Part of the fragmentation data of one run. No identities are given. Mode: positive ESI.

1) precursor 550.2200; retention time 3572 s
221.1482	30
221.7603	3
295.2130	20
369.2378	32
443.3362	19
517.3851	4
519.7881	9
531.1218	4
531.7933	70
533.2112	100

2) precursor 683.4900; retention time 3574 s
219.8504	42
315.9097	100
421.2544	40
573.8297	42
657.6070	29
665.0237	50

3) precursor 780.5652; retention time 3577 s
389.4550	13
419.5041	30
638.8541	7
639.8788	100
663.9708	7
665.8497	8
722.8337	7
745.9850	7
762.8054	34
763.7401	9

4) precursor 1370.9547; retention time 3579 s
325.9695	11
339.6573	11
459.6733	8
509.9310	6
788.9590	100
789.9260	65
1171.3199	8
1271.0681	35
1363.1840	6
1364.9264	8

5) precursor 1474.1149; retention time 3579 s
364.4498	4
392.4312	5
605.7507	100
606.5495	4
728.8083	46
746.0962	9
746.8070	47
969.1470	5
995.1410	4
997.0463	4

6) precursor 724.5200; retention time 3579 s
583.6914	9
605.8075	8
609.7399	16
663.8002	62
664.8265	100
665.8440	63
668.8660	8
681.7272	84
705.8947	9
706.9078	8

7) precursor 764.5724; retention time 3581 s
184.1602	87
185.1825	34
572.8550	15
579.7551	22
584.8347	98
586.7764	22
602.8444	22
663.6300	31
664.7518	30
665.7046	100

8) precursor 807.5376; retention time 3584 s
384.4564	6
535.6729	6
663.8237	5
664.7913	12
665.8094	23
666.8209	100
667.6967	5
748.8944	13
762.0305	5
789.8406	9

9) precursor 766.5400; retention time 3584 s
363.3855	12
390.2921	53
391.2796	9
403.4462	14
404.4823	100
418.5081	21
585.7826	13
586.9829	13
665.6444	19
748.7471	36

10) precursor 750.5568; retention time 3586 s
414.7719	4
605.8160	10
606.9194	4
607.6670	26
608.8793	44
609.9376	89
663.6371	100
664.7161	10
707.8846	27
732.6443	4

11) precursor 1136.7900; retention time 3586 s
531.9526	29
631.7764	100
710.0948	31
714.8040	39
833.3630	17
1025.1051	15
1100.2072	21
1118.3198	17
1119.2509	42
1120.4863	22

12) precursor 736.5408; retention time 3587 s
95.0861	2
124.9995	3
184.0734	56
185.0766	12
186.0782	5
266.2844	100
292.3000	36
495.2644	15
496.2686	3
551.3245	4

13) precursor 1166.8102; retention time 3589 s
538.5232	22
556.7125	21
662.9854	70
680.0386	21
681.0026	100
842.8184	30
1004.3766	38
1091.0950	33
1148.2721	40
1149.3711	52

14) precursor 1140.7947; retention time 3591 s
536.5009	15
655.0563	100
669.7988	25
734.8450	16
804.9117	30
817.0854	31
979.1187	68
1000.1709	16
1060.2594	86
1097.8270	14

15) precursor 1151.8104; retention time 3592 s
418.8633	34
568.8516	39
639.9159	30
666.9115	43
771.8331	53
828.1428	37
842.8539	33
991.1360	100
998.6030	53
1028.6953	44

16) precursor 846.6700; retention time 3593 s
184.2076	5
659.8574	8
660.8752	12
661.8405	100
662.6864	3
788.0151	2
788.9038	11
829.0518	7

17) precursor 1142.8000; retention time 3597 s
538.5426	27
542.5685	12
556.5481	18
638.8867	60
655.9279	37
656.8439	100
980.9877	71
1061.6223	18
1097.2804	15
1125.3191	21

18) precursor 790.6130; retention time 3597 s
124.9992	3
184.0734	100
185.0770	31
186.0777	23
187.0812	3
264.2683	2

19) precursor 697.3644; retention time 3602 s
325.4052	3
340.1716	33
341.2187	11
679.4137	7
680.4626	58
681.5076	100

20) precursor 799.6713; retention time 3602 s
184.1283	100
185.0950	14
659.7736	11
782.8406	26

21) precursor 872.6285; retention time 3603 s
210.2481	58
210.9424	3
631.8032	2
687.0601	4
687.8115	100
688.9100	3
759.8495	2
760.9248	2
814.8694	20
854.9128	4

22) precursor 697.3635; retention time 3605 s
340.1222	30
340.7256	6
678.9630	7
680.4211	100
681.1801	2

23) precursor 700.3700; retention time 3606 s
305.6950	7
341.3786	5
342.1693	20
343.1516	7
390.3881	18
568.8464	11
569.8667	9
681.6589	16
682.6898	36
683.5186	100

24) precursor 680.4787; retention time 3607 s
550.9467	3
617.8271	5
623.6958	4
624.7385	14
635.8802	3
644.9756	8
645.9725	4
662.1550	9
662.9016	100
663.7926	40

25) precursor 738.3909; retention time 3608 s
164.0089	2
266.2842	100
267.2878	84
268.2910	9
292.3015	2

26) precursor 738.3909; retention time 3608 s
400.3745	12
420.5113	10
583.8322	12
663.7301	29
681.7955	11
682.6672	13
694.8379	22
695.7822	100
720.8721	30
721.7544	8

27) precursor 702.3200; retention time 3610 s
266.2842	3
311.2577	5
313.2734	5
339.2894	100
364.2609	14
702.3212	25

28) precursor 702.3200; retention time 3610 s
339.4215	29
364.3985	100
365.0128	8
390.3977	7
392.4656	6
645.5309	3
683.8677	4
684.7781	22

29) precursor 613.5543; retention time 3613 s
468.6831	15
482.7512	14
496.7673	15
510.7509	14
524.7705	18
538.8784	16
539.8329	13
557.6185	47
594.8430	100
595.8251	89

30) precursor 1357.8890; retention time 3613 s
668.9650	22
746.9387	36
760.8384	21
789.0234	51
789.8827	100
791.2175	20
993.0940	31
1067.0280	47
1153.8383	17
1196.3007	29

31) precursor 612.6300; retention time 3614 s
454.6848	13
468.6652	14
482.6847	10
496.7268	12
510.7397	18
524.7653	18
538.7664	13
552.7798	7
556.6646	7
594.8508	100

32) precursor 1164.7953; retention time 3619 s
567.9104	36
580.6068	98
605.5178	48
628.7047	44
660.9398	99
664.9725	34
1002.1313	69
1003.0902	66
1096.3989	34
1147.1003	100

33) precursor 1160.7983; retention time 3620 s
347.2850	16
599.7094	52
600.4603	24
626.9088	14
656.8193	42
674.8000	29
790.9316	13
934.9010	22
999.0682	100
1143.1578	50

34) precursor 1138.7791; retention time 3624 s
536.5089	52
537.6696	57
562.3629	60
580.6422	68
602.7050	71
784.6547	78
834.7784	61
977.1113	61
1052.3042	45
1121.2697	100

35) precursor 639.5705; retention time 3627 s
285.2462	11
469.7811	5
527.6254	17
565.6170	4
583.6647	79
604.7735	8
609.8575	5
620.9033	35
621.8173	100
622.7634	10

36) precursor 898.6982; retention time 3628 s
603.7208	55
713.8707	65
786.1326	18
786.9224	26
812.1329	20
838.7556	17
840.9303	100
880.2036	20
880.9744	62
881.9999	31

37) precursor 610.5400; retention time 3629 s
149.0444	7
221.0842	16
239.0945	13
281.0513	10
283.2641	7
285.0101	10
299.0617	14
355.0697	100
400.9825	4
415.0365	10

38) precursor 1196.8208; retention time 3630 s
622.6102	22
634.7760	69
710.8743	84
786.5804	25
873.0118	56
1035.2209	100
1038.5566	34
1085.1716	27
1131.5879	25
1179.2261	96

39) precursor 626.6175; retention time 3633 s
414.6529	7
454.6627	10
482.7496	9
568.9754	24
570.5477	92
571.3392	5
590.9381	6
607.8706	5
608.8090	100
609.6501	13

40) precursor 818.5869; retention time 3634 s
146.9820	5
156.1383	13
179.9820	5
184.0734	100
185.0768	30
186.0779	26
187.0813	6
373.2417	10
633.5799	4
677.5504	4

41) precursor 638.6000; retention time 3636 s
284.2614	8
312.1834	10
575.6701	4
582.5659	3
591.8603	3
603.7172	40
604.7737	6
620.0193	10
620.8597	100
621.8000	43

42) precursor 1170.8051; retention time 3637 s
399.6862	18
565.6089	25
666.8933	19
684.8499	54
900.1199	17
1009.1062	100
1090.8044	24
1135.2245	44
1153.1572	92
1154.2562	26

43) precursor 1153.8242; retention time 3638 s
498.4485	100
499.3076	21
594.6268	25
631.0032	23
668.0015	39
668.8843	46
993.2198	26
1043.2318	27
1119.2142	28
1137.1770	53

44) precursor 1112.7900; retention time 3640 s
482.4745	17
498.4949	30
502.3323	16
872.6313	27
981.1561	23
983.1471	17
1035.3721	16
1055.1395	16
1094.8998	100
1095.5813	30

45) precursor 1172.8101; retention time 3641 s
584.6678	15
657.7338	26
668.9225	63
685.7966	22
686.9554	60
837.2195	15
932.8680	16
1011.0955	76
1092.5233	25
1155.0044	100

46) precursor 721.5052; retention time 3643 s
184.1134	100
185.1037	18
371.1439	40
621.5931	28
663.6763	18
676.9730	18
677.6885	70
703.8854	20
704.8567	38
705.7441	17

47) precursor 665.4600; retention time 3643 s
552.5698	8
553.5509	7
607.7324	12
608.6404	100
609.5970	79
610.8193	2

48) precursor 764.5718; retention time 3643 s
102.1277	4
124.9998	2
164.0086	3
184.0735	100
185.0770	22
186.0780	12
292.2998	14
293.3037	12
294.3074	3
365.3419	42

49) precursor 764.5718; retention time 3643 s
184.1682	100
185.1342	21
579.8162	47
623.8177	24
663.7344	19
664.7255	26
665.7153	66
721.8431	46
745.9330	20
746.9722	37

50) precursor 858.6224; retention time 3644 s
184.1266	20
196.1937	11
246.1317	12
603.8482	3
673.8044	100
674.5483	2
717.8107	19
800.8877	3
839.9902	3
840.9688	10

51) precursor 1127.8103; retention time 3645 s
454.3597	23
515.5225	28
523.6039	40
524.7046	31
567.5612	20
980.0898	21
1016.2965	21
1096.2314	22
1110.2866	100
1111.1331	20

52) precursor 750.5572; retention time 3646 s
184.1676	29
283.3114	24
609.7975	58
649.8483	27
663.6903	100
687.9019	20
694.8425	22
707.5117	39
731.9979	42
732.8796	39

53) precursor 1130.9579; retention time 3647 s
430.4929	32
526.7035	43
644.9976	100
760.8774	33
806.9996	36
829.7574	40
969.0569	72
1016.8208	38
1055.1904	35
1073.8414	32

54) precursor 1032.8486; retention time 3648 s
422.3068	52
430.3906	66
564.8376	95
565.8595	50
694.1050	58
786.2626	36
975.0470	69
1014.6677	56
1015.3918	100
1016.0891	61

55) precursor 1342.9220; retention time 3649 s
548.6306	63
579.9825	59
699.7064	37
759.9791	52
760.8526	59
769.0422	69
817.9385	44
1104.3721	100
1123.4275	86
1285.3960	66

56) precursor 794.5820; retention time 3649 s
120.9660	22
146.9813	15
164.0084	43
184.0735	100
467.2493	6
551.3148	5
631.5682	29
653.5468	49
735.5319	18
751.5220	8

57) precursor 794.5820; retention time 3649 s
184.1889	15
609.8558	5
632.8730	6
639.8272	16
653.7639	73
735.7499	100
736.7518	6
750.9977	8
751.7764	90
776.8053	12

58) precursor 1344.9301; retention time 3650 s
732.8794	45
734.7478	44
748.6793	45
787.9303	31
1054.2136	100
1089.5769	42
1142.2007	30
1284.7247	26
1287.1244	55
1326.7235	36

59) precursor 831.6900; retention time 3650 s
184.1555	100
184.8360	12
646.8206	10
667.9775	11
668.9413	13
669.9225	26
772.9861	2
773.8422	4
813.9092	18

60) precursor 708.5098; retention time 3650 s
184.0736	47
185.0768	9
186.0784	4
338.3134	4
427.3365	3
495.2663	22
511.8085	2
551.3288	65
607.3911	100
663.4545	67

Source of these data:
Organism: Homo sapiens
Acquired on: LTQ Orbitrap Velos
Preparation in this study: MPLEx chloroform/methanol extraction of cell monolayers; lipid (organic) phase analysed by LC-MS/MS on an LTQ Orbitrap Velos, positive mode, HSS T3 column.
Time: 24 h
Material: primary human airway epithelial cells
Treatment: mock infection
Method: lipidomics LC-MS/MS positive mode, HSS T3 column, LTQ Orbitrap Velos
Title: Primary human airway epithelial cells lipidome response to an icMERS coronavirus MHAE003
